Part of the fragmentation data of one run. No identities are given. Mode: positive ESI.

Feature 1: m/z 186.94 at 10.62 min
186.94(100%)
61.75(88%)
115.33(11%)
77.64(9%)
130.21(9%)
99.47(7%)
55.84(7%)
117.34(7%)
83.63(6%)
130.20(6%)
89.53(5%)
144.12(5%)
118.32(5%)
145.17(5%)
118.31(5%)
145.14(5%)
129.11(4%)
132.22(4%)
157.07(4%)
94.49(4%)
75.64(4%)
105.43(4%)
158.06(4%)
184.93(4%)
155.07(3%)
126.84(2%)

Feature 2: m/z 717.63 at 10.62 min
70.73(100%)
86.62(56%)
344.22(56%)
198.92(38%)
497.98(32%)
72.72(31%)
226.86(27%)
228.91(21%)
298.00(21%)
345.23(20%)
586.53(19%)
196.95(16%)
244.87(15%)
477.16(15%)
477.67(14%)
120.32(12%)
194.94(12%)
101.46(12%)
649.21(11%)
84.58(11%)
587.57(11%)
169.07(10%)
228.87(10%)
542.21(10%)
110.39(9%)
208.88(9%)
342.21(9%)
338.14(9%)
116.34(9%)
171.04(9%)
183.02(9%)
216.90(8%)
231.89(8%)
182.98(8%)
299.00(8%)
397.70(8%)

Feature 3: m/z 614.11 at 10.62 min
70.73(100%)
74.69(48%)
229.86(32%)
86.62(31%)
84.58(22%)
446.23(21%)
119.33(20%)
169.07(18%)
140.17(16%)
604.91(15%)
72.73(15%)
201.92(15%)
614.10(13%)
211.89(12%)
502.02(12%)
71.72(11%)
228.90(11%)
243.87(11%)
423.45(11%)
559.03(10%)
129.24(10%)
605.42(10%)
218.83(10%)
194.95(9%)
101.47(9%)
474.62(9%)
75.68(9%)
57.84(8%)
212.87(8%)
230.86(8%)
434.07(8%)
198.92(8%)
198.94(8%)
574.78(8%)
210.85(7%)
536.60(7%)

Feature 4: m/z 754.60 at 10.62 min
70.73(100%)
232.88(50%)
260.87(34%)
86.62(31%)
376.45(16%)
136.20(14%)
120.32(13%)
116.34(12%)
229.87(8%)
261.88(8%)
233.88(8%)
372.43(8%)
470.53(7%)
110.39(6%)
71.72(5%)
607.96(4%)
84.58(4%)
228.91(4%)
341.19(4%)
230.86(4%)
377.47(3%)
278.91(3%)
262.88(3%)
471.56(3%)
55.85(3%)
57.84(3%)
129.28(3%)
212.90(3%)
490.84(3%)
130.22(3%)
141.20(3%)
169.07(3%)
102.44(2%)
227.92(2%)
513.63(2%)
193.82(2%)

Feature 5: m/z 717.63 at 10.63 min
70.73(100%)
344.22(85%)
226.86(48%)
86.62(40%)
497.98(30%)
198.92(27%)
542.21(27%)
72.72(25%)
229.86(23%)
586.53(19%)
298.00(19%)
196.95(17%)
345.23(17%)
228.91(16%)
84.58(15%)
120.32(15%)
98.48(14%)
244.87(14%)
101.46(13%)
499.00(13%)
369.47(11%)
591.65(11%)
169.06(11%)
116.34(10%)
228.87(10%)
717.63(9%)
657.60(9%)
216.90(9%)
558.52(9%)
208.88(9%)
182.99(9%)
397.69(9%)
210.92(9%)
245.87(9%)
126.25(8%)
121.32(8%)

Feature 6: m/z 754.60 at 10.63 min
70.73(100%)
232.88(59%)
86.62(40%)
260.87(33%)
136.20(18%)
116.34(17%)
376.46(17%)
470.53(11%)
233.88(9%)
120.32(9%)
278.91(6%)
372.43(5%)
71.72(4%)
84.58(3%)
87.61(3%)
243.87(3%)
490.84(3%)
377.47(3%)
392.64(2%)
155.09(2%)
228.91(2%)
101.46(2%)
442.17(2%)
374.46(2%)
127.28(2%)
244.86(2%)
261.88(2%)
102.44(2%)
121.32(2%)
150.11(2%)
98.48(2%)
616.13(2%)
120.30(2%)
230.86(2%)
548.78(2%)
225.91(2%)

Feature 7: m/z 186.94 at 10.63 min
186.94(100%)
61.75(63%)
99.47(14%)
75.65(11%)
63.73(10%)
82.55(6%)
90.52(6%)
59.79(6%)
73.57(5%)
144.12(5%)
118.32(5%)
102.42(5%)
103.43(5%)
91.52(5%)
182.97(5%)
145.17(5%)
68.73(4%)
184.93(4%)
129.22(4%)
62.74(4%)
115.33(4%)
146.12(3%)
160.06(3%)
144.15(3%)
145.11(3%)

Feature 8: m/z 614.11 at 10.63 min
119.33(100%)
74.69(87%)
70.73(82%)
229.86(78%)
605.43(45%)
86.62(38%)
496.91(36%)
604.92(34%)
474.61(27%)
331.13(26%)
140.17(26%)
472.57(25%)
614.11(24%)
155.09(23%)
201.92(23%)
389.63(21%)
458.38(21%)
243.87(20%)
129.24(19%)
244.87(19%)
605.93(18%)
538.60(18%)
212.87(18%)
92.52(17%)
138.17(17%)
244.85(17%)
211.88(16%)
101.46(16%)
446.24(16%)
56.83(15%)
279.91(15%)
169.06(15%)
444.18(15%)
427.50(15%)
534.57(14%)
562.58(14%)

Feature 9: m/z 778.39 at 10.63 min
474.61(100%)
70.73(97%)
120.32(50%)
72.73(40%)
475.63(26%)
778.26(18%)
171.07(16%)
198.96(11%)
196.95(10%)
216.90(10%)
169.07(9%)
98.48(9%)
778.39(8%)
121.32(7%)
298.04(7%)
342.21(6%)
395.71(6%)
126.25(6%)
376.49(5%)
73.72(5%)
343.22(5%)
677.51(5%)
324.06(5%)
100.48(5%)
476.65(4%)
293.99(4%)
183.02(4%)
576.36(4%)
84.62(4%)
118.34(4%)
245.86(4%)
71.72(4%)
366.37(4%)
244.87(4%)
129.28(3%)
354.31(3%)

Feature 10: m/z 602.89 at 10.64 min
70.73(100%)
474.61(45%)
119.33(27%)
72.72(26%)
229.87(26%)
169.07(25%)
120.32(21%)
86.62(18%)
74.69(18%)
475.63(18%)
196.95(15%)
132.26(13%)
412.34(11%)
331.13(9%)
216.90(9%)
403.24(8%)
342.21(8%)
461.94(8%)
412.84(8%)
461.43(7%)
376.49(7%)
363.38(7%)
98.48(6%)
71.72(6%)
116.34(6%)
244.87(5%)
201.92(5%)
296.02(5%)
101.46(5%)
228.91(5%)
126.25(5%)
476.65(5%)
575.34(5%)
363.88(4%)
497.98(4%)
140.17(4%)

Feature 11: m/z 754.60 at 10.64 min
70.73(100%)
232.88(55%)
86.62(47%)
260.87(36%)
136.20(17%)
116.34(16%)
376.46(12%)
120.32(10%)
470.53(7%)
261.88(5%)
372.43(5%)
442.17(5%)
71.72(4%)
233.88(4%)
87.61(4%)
278.91(3%)
230.86(3%)
198.92(3%)
607.95(2%)
636.58(2%)
373.44(2%)
121.30(2%)
84.59(2%)
471.54(2%)
183.02(2%)
490.84(1%)
243.87(1%)
210.93(1%)
752.54(1%)
243.88(1%)
346.26(1%)
119.30(1%)
98.48(1%)
608.98(1%)
81.60(1%)
155.09(1%)

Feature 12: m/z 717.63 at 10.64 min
344.22(100%)
70.73(91%)
86.62(45%)
198.92(41%)
298.00(32%)
226.86(26%)
120.32(25%)
72.73(24%)
497.98(19%)
586.53(19%)
169.07(17%)
345.23(16%)
228.87(15%)
216.90(15%)
84.58(14%)
180.98(13%)
101.46(12%)
397.70(11%)
196.95(10%)
126.25(9%)
182.98(9%)
194.94(9%)
342.21(9%)
244.87(8%)
477.16(8%)
587.56(8%)
477.67(8%)
118.34(8%)
542.72(8%)
199.92(7%)
474.58(6%)
542.21(6%)
455.31(6%)
71.72(6%)
649.22(6%)
235.88(6%)

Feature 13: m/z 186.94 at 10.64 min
186.94(100%)
61.75(38%)
99.47(8%)
79.60(8%)
65.74(6%)
115.33(6%)
90.52(5%)
144.12(4%)
68.67(4%)
75.64(4%)
184.94(4%)
140.15(4%)
68.73(4%)
80.60(4%)
92.50(3%)
59.79(3%)
171.02(3%)
117.34(3%)
73.58(3%)
100.47(3%)
52.83(3%)
146.11(3%)
169.00(3%)
129.13(3%)
142.15(3%)
145.99(3%)
152.94(1%)
160.06(1%)

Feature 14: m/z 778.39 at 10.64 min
70.73(100%)
474.61(55%)
778.26(52%)
72.73(38%)
120.32(25%)
475.63(22%)
86.62(12%)
198.96(12%)
126.25(11%)
244.85(11%)
98.48(10%)
71.72(10%)
171.07(9%)
169.07(7%)
575.34(7%)
229.86(7%)
677.52(5%)
493.93(5%)
298.04(5%)
258.89(4%)
278.94(4%)
151.16(4%)
199.95(4%)
212.86(4%)
298.00(4%)
129.24(4%)
465.45(4%)
194.94(4%)
252.84(4%)
178.94(4%)
217.86(4%)
376.49(4%)
143.24(3%)
84.62(3%)
280.87(3%)
546.74(3%)

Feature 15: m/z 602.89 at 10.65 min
70.73(100%)
474.61(66%)
229.86(36%)
120.32(33%)
169.07(30%)
72.72(25%)
74.69(25%)
119.33(22%)
475.63(21%)
86.62(20%)
196.95(20%)
412.33(19%)
395.70(14%)
376.49(14%)
331.13(13%)
216.90(9%)
413.35(9%)
198.92(8%)
412.84(8%)
403.24(8%)
575.33(8%)
170.06(7%)
296.02(7%)
171.04(6%)
228.90(6%)
244.87(6%)
140.17(6%)
197.95(6%)
230.87(6%)
126.25(6%)
194.94(5%)
116.34(5%)
132.26(5%)
212.86(5%)
101.46(5%)
84.58(5%)

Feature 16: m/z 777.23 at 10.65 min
777.23(100%)
70.73(57%)
474.61(50%)
72.73(29%)
120.32(15%)
86.62(12%)
475.63(9%)
171.07(9%)
216.90(7%)
167.06(7%)
198.96(6%)
126.25(6%)
71.72(5%)
110.39(4%)
203.88(4%)
324.06(4%)
98.48(3%)
252.83(3%)
181.01(3%)
244.87(3%)
559.45(3%)
212.90(3%)
217.90(3%)
366.37(3%)
169.07(3%)
602.83(2%)
96.50(2%)
167.03(2%)
174.99(2%)
102.45(2%)
131.21(2%)
250.79(2%)
321.51(2%)
110.35(2%)
298.93(2%)
98.52(2%)

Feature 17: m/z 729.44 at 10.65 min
729.44(100%)
70.73(39%)
72.73(24%)
198.92(15%)
171.04(12%)
196.95(12%)
169.07(12%)
298.00(12%)
155.09(11%)
497.99(8%)
510.21(8%)
86.62(7%)
214.91(7%)
668.86(7%)
397.70(6%)
229.86(6%)
171.07(6%)
344.23(6%)
84.59(6%)
296.02(6%)
170.07(5%)
383.48(5%)
183.02(5%)
143.23(5%)
187.94(5%)
116.35(5%)
550.71(5%)
611.39(5%)
244.85(4%)
259.74(4%)
136.20(4%)
596.24(4%)
697.54(4%)
116.34(4%)
151.08(4%)
325.17(4%)

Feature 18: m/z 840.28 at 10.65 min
243.87(100%)
70.73(48%)
147.13(21%)
244.87(18%)
342.21(16%)
226.86(15%)
789.70(14%)
116.35(13%)
169.07(12%)
199.95(10%)
120.32(10%)
587.56(10%)
183.02(9%)
196.95(8%)
244.85(8%)
586.53(8%)
840.28(8%)
130.22(8%)
376.46(7%)
155.09(7%)
72.73(7%)
86.62(7%)
441.16(6%)
442.18(6%)
441.17(6%)
487.79(6%)
200.95(6%)
630.92(6%)
274.92(6%)
556.98(6%)
216.90(5%)
811.90(5%)
214.91(5%)
810.58(5%)
149.12(5%)
194.94(5%)

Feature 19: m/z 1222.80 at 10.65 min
474.61(100%)
169.07(87%)
196.95(80%)
70.73(72%)
72.73(59%)
198.92(53%)
732.03(53%)
216.90(51%)
74.69(44%)
120.32(40%)
475.63(36%)
211.88(31%)
126.25(26%)
229.86(26%)
119.33(24%)
279.95(24%)
212.86(22%)
1222.81(22%)
630.48(21%)
262.89(21%)
278.94(20%)
197.95(19%)
733.06(18%)
201.93(16%)
244.87(14%)
183.02(14%)
376.49(14%)
180.97(13%)
777.23(12%)
1204.94(12%)
713.52(12%)
182.98(12%)
194.90(12%)
265.87(12%)
296.02(12%)
331.13(12%)

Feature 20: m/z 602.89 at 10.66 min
70.73(100%)
474.61(60%)
229.86(36%)
120.32(33%)
169.07(31%)
74.69(24%)
72.73(24%)
475.63(22%)
119.33(22%)
196.95(14%)
216.90(12%)
412.33(12%)
376.49(11%)
412.84(10%)
194.90(10%)
198.92(9%)
132.25(9%)
296.01(8%)
278.95(8%)
116.34(8%)
86.62(8%)
244.87(7%)
211.88(7%)
342.21(7%)
228.91(7%)
331.13(6%)
575.34(6%)
297.02(6%)
71.72(6%)
84.58(6%)
230.87(5%)
201.92(5%)
461.43(5%)
170.06(5%)
180.98(5%)
101.46(4%)

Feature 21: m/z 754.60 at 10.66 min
70.73(100%)
232.88(54%)
260.87(37%)
86.62(35%)
376.46(18%)
136.20(17%)
116.34(16%)
120.32(14%)
470.53(11%)
233.88(10%)
71.72(7%)
372.43(5%)
261.87(4%)
84.58(4%)
490.84(3%)
278.91(3%)
377.47(3%)
442.17(3%)
471.55(3%)
636.57(3%)
185.95(2%)
607.96(2%)
87.61(2%)
115.37(2%)
373.44(2%)
234.88(2%)
230.86(2%)
346.27(1%)
210.93(1%)
491.86(1%)
344.24(1%)
183.02(1%)
231.86(1%)
378.47(1%)
117.34(1%)
155.09(1%)

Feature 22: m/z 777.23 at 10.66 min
777.23(100%)
70.73(50%)
474.61(29%)
72.72(21%)
120.32(15%)
214.91(7%)
630.42(6%)
171.07(6%)
475.63(6%)
183.02(5%)
98.48(5%)
194.94(4%)
216.90(4%)
677.51(4%)
398.63(4%)
129.28(3%)
126.25(3%)
122.30(3%)
167.02(3%)
576.35(3%)
138.17(3%)
60.79(3%)
169.07(3%)
575.34(3%)
210.92(3%)
253.94(2%)
222.87(2%)
185.95(2%)
395.70(2%)
186.97(2%)
300.95(2%)
84.62(2%)
252.84(2%)
376.49(2%)
704.26(2%)
138.18(2%)

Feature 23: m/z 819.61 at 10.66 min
360.34(100%)
70.73(29%)
199.95(24%)
361.35(24%)
262.89(21%)
72.73(15%)
227.88(9%)
214.91(8%)
228.91(8%)
155.13(7%)
154.10(6%)
243.87(6%)
126.29(6%)
216.90(6%)
196.95(6%)
460.41(6%)
169.07(6%)
98.48(6%)
818.04(6%)
210.93(5%)
525.39(5%)
684.79(5%)
642.75(5%)
183.02(5%)
167.06(5%)
409.81(5%)
586.52(5%)
730.88(4%)
208.88(4%)
539.65(4%)
635.10(4%)
703.26(4%)
313.07(4%)
624.34(4%)
391.63(4%)
684.28(4%)

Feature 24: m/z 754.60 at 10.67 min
70.73(100%)
232.88(87%)
260.87(58%)
86.62(46%)
376.46(23%)
116.34(22%)
136.20(18%)
233.88(13%)
470.53(10%)
120.32(9%)
278.91(6%)
261.88(5%)
84.58(5%)
372.43(5%)
377.47(4%)
607.95(4%)
471.54(4%)
71.72(4%)
87.61(3%)
636.57(3%)
442.17(3%)
210.93(3%)
230.86(3%)
346.27(2%)
373.44(2%)
244.85(2%)
229.86(1%)
243.87(1%)
121.32(1%)
608.99(1%)
114.34(1%)
490.84(1%)
121.30(1%)

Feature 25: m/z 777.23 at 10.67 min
777.22(100%)
70.73(34%)
474.61(28%)
72.73(17%)
86.62(13%)
120.32(9%)
228.91(6%)
84.58(5%)
475.63(4%)
71.73(3%)
138.17(3%)
171.07(3%)
368.40(3%)
196.95(3%)
126.25(3%)
214.91(3%)
324.07(3%)
301.96(3%)
110.39(3%)
342.21(3%)
129.28(2%)
198.96(2%)
517.23(2%)
627.82(2%)
98.48(2%)
74.69(2%)
252.84(2%)
552.34(2%)
169.07(2%)
722.22(2%)
203.86(2%)
337.22(2%)
398.62(2%)
152.09(2%)
472.53(2%)
138.24(2%)

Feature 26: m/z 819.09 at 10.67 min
360.34(100%)
70.73(43%)
262.89(39%)
361.35(20%)
72.73(17%)
199.95(11%)
634.59(10%)
86.62(10%)
539.65(9%)
196.95(8%)
460.41(8%)
642.75(8%)
312.07(8%)
126.25(7%)
308.06(6%)
293.99(5%)
194.94(5%)
263.89(5%)
461.42(4%)
169.07(4%)
494.91(4%)
391.63(4%)
279.98(4%)
200.95(4%)
212.87(4%)
801.45(4%)
229.86(4%)
556.99(4%)
120.32(4%)
817.52(4%)
167.06(4%)
684.28(4%)
184.01(3%)
362.36(3%)
155.09(3%)
635.62(3%)

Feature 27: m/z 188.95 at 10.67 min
188.95(100%)
171.02(53%)
91.53(23%)
143.15(18%)
170.01(16%)
67.74(10%)
101.45(9%)
154.08(9%)
143.14(8%)
172.01(7%)
63.75(7%)
128.24(7%)
118.32(6%)
105.40(6%)
86.62(6%)
90.53(6%)
124.72(6%)
169.01(6%)
76.64(6%)
117.32(6%)
106.42(6%)
131.22(5%)
102.33(5%)
127.23(5%)
168.00(5%)
170.98(4%)
144.13(3%)

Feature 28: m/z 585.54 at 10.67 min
70.73(100%)
243.87(72%)
136.20(19%)
147.13(18%)
244.87(15%)
183.02(14%)
228.91(13%)
72.73(13%)
127.28(11%)
155.09(11%)
116.34(10%)
210.92(9%)
130.22(7%)
184.02(6%)
86.62(6%)
441.16(6%)
283.93(6%)
120.32(6%)
234.89(5%)
226.85(5%)
216.90(5%)
555.97(5%)
514.20(4%)
71.72(4%)
148.13(4%)
251.88(4%)
399.68(4%)
84.58(3%)
400.68(3%)
485.79(3%)
235.89(3%)
345.76(3%)
381.60(3%)
116.36(3%)
387.60(3%)
167.02(2%)

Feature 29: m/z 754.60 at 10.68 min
70.73(100%)
232.88(83%)
260.87(41%)
86.62(37%)
116.34(18%)
136.20(15%)
376.46(15%)
120.32(10%)
233.88(9%)
470.53(8%)
71.72(8%)
261.88(7%)
372.43(5%)
607.96(4%)
278.91(4%)
87.61(3%)
377.47(3%)
117.34(3%)
442.17(2%)
608.98(2%)
346.27(2%)
230.86(2%)
229.86(2%)
137.20(2%)
636.57(2%)
490.83(2%)
471.54(1%)
258.85(1%)
262.88(1%)
115.37(1%)
185.95(1%)
637.60(1%)

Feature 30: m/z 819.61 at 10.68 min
360.34(100%)
70.73(78%)
262.89(62%)
72.73(33%)
361.35(27%)
199.95(24%)
167.06(16%)
196.95(14%)
126.25(14%)
98.48(14%)
460.41(12%)
308.06(11%)
194.94(9%)
263.89(9%)
391.63(9%)
155.12(9%)
166.03(8%)
642.76(8%)
183.02(8%)
635.10(8%)
819.60(7%)
625.35(7%)
120.32(6%)
409.82(6%)
86.62(6%)
229.86(5%)
293.99(5%)
211.88(5%)
634.58(5%)
169.06(5%)
194.90(5%)
551.86(5%)
596.75(5%)
404.76(5%)
624.33(5%)
126.29(5%)

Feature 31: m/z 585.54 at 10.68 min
70.73(100%)
243.87(70%)
155.09(24%)
183.02(15%)
127.28(14%)
147.13(12%)
136.20(10%)
130.22(10%)
71.72(9%)
226.86(8%)
210.93(8%)
228.91(8%)
244.88(7%)
234.89(7%)
110.39(6%)
72.72(6%)
86.62(5%)
116.34(5%)
216.90(5%)
184.02(4%)
196.95(4%)
120.32(3%)
262.89(3%)
499.97(3%)
451.32(3%)
194.98(3%)
310.08(3%)
211.93(2%)
137.20(2%)
229.91(2%)
179.96(2%)
224.90(2%)
308.06(2%)
169.07(2%)
413.36(2%)
452.84(2%)

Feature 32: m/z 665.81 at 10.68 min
70.73(100%)
344.22(51%)
169.07(48%)
226.86(31%)
120.32(28%)
86.62(27%)
196.95(20%)
296.02(20%)
345.23(16%)
586.53(13%)
426.00(13%)
84.58(13%)
198.92(12%)
216.90(12%)
396.71(11%)
167.06(10%)
83.61(9%)
126.25(9%)
395.70(9%)
244.87(9%)
101.46(8%)
121.32(8%)
170.07(8%)
314.07(8%)
72.73(7%)
197.95(7%)
228.87(7%)
241.82(7%)
258.39(7%)
171.07(7%)
443.73(7%)
180.98(6%)
360.30(6%)
194.94(6%)
71.72(6%)
607.40(6%)

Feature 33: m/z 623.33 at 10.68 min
70.73(100%)
72.72(73%)
98.48(37%)
86.62(36%)
120.32(31%)
406.25(26%)
171.07(24%)
586.53(22%)
405.74(20%)
132.26(19%)
198.96(19%)
244.86(19%)
116.34(18%)
216.90(17%)
198.92(16%)
230.92(15%)
458.39(15%)
226.86(13%)
181.01(12%)
57.84(10%)
136.20(10%)
342.21(10%)
98.51(10%)
165.02(9%)
212.94(9%)
190.98(9%)
291.97(9%)
593.13(9%)
57.81(9%)
229.91(9%)
521.31(9%)
167.06(8%)
431.52(8%)
153.16(8%)
155.09(8%)
546.41(8%)

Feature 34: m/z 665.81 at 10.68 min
344.22(100%)
70.73(77%)
196.95(40%)
169.07(39%)
226.86(28%)
426.01(20%)
120.32(20%)
586.53(20%)
86.62(19%)
296.01(18%)
101.46(17%)
98.48(13%)
367.47(13%)
216.90(13%)
198.92(13%)
84.58(11%)
244.87(10%)
228.90(10%)
72.73(10%)
490.86(9%)
664.27(9%)
395.70(9%)
244.86(8%)
118.34(7%)
622.27(7%)
197.95(7%)
71.72(7%)
229.87(6%)
126.25(6%)
228.87(6%)
491.37(6%)
345.24(6%)
606.45(6%)
110.39(5%)
147.13(5%)
194.94(5%)

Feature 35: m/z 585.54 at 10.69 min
70.73(100%)
243.87(83%)
183.02(35%)
155.09(26%)
147.13(24%)
127.28(21%)
130.22(16%)
136.20(15%)
228.91(13%)
244.88(11%)
86.62(11%)
110.39(8%)
72.73(8%)
210.93(8%)
216.90(7%)
120.32(7%)
514.21(6%)
184.02(6%)
411.84(5%)
234.89(5%)
114.34(5%)
71.72(5%)
555.96(4%)
194.97(4%)
156.09(4%)
441.16(4%)
87.61(4%)
185.03(4%)
262.89(4%)
499.98(4%)
198.92(3%)
84.58(3%)
169.07(3%)
225.87(3%)
391.12(3%)
55.84(3%)

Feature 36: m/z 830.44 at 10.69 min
714.02(100%)
830.44(66%)
70.73(62%)
713.51(60%)
72.72(33%)
360.34(32%)
714.54(30%)
262.89(28%)
199.95(23%)
227.89(23%)
86.62(20%)
244.85(19%)
183.02(17%)
136.20(16%)
116.34(14%)
228.90(13%)
715.05(13%)
196.95(13%)
126.25(11%)
244.87(11%)
325.12(11%)
482.70(10%)
793.67(10%)
830.39(10%)
805.29(9%)
119.33(9%)
546.78(9%)
141.20(9%)
120.32(9%)
464.40(9%)
210.93(9%)
632.02(9%)
84.58(8%)
722.76(8%)
391.63(8%)
460.41(8%)

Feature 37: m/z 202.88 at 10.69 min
184.93(100%)
202.88(34%)
155.07(14%)
77.64(13%)
185.93(9%)
130.21(9%)
57.74(8%)
54.83(7%)
130.23(7%)
67.73(7%)
130.20(7%)
89.48(7%)
92.50(6%)
115.34(5%)
147.11(5%)
115.34(5%)
77.92(5%)
158.05(5%)
105.41(4%)
104.42(4%)
156.07(4%)
130.92(3%)

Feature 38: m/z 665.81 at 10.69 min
70.73(100%)
344.22(96%)
196.95(59%)
86.62(50%)
169.07(47%)
226.86(43%)
120.32(31%)
296.02(29%)
72.73(26%)
244.86(20%)
490.87(20%)
244.87(17%)
426.00(17%)
84.58(17%)
198.92(15%)
395.70(14%)
101.46(14%)
491.37(13%)
228.87(12%)
345.23(11%)
586.53(10%)
118.34(9%)
180.98(9%)
426.51(9%)
126.25(8%)
491.88(8%)
326.11(8%)
246.87(8%)
665.82(8%)
216.90(7%)
98.48(7%)
102.44(7%)
606.45(7%)
197.95(6%)
228.90(6%)
367.47(6%)

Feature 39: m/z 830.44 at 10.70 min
830.44(100%)
713.51(86%)
70.73(84%)
714.03(49%)
199.95(46%)
714.54(36%)
262.89(35%)
360.34(29%)
86.62(27%)
155.09(27%)
361.35(19%)
210.93(18%)
227.89(17%)
715.05(16%)
136.20(13%)
244.85(12%)
245.86(12%)
182.98(12%)
326.15(11%)
126.25(11%)
171.04(11%)
196.95(10%)
365.41(10%)
194.94(9%)
200.95(9%)
327.05(9%)
830.39(9%)
166.04(8%)
826.78(8%)
216.90(8%)
308.06(8%)
603.91(8%)
110.39(7%)
332.13(7%)
509.59(7%)
120.32(7%)

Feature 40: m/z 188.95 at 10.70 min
188.95(100%)
171.01(58%)
116.32(22%)
91.53(21%)
118.32(19%)
144.16(16%)
128.23(10%)
130.21(10%)
117.32(9%)
117.34(9%)
106.42(8%)
140.15(8%)
169.01(7%)
53.81(7%)
170.01(7%)
71.70(7%)
142.15(7%)
144.14(6%)
142.14(6%)
143.15(6%)
168.00(6%)
163.01(5%)
147.57(4%)
157.06(4%)
119.07(4%)
155.08(4%)

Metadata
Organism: Pseudomonas aeruginosa
Acquired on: timsTOF Pro
Material: bacterial cell pellet
Strain: isolate MHH16050
Method: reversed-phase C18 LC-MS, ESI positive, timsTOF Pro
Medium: LB medium
Extract: methanol
Time: grown to OD600 about 2
Project: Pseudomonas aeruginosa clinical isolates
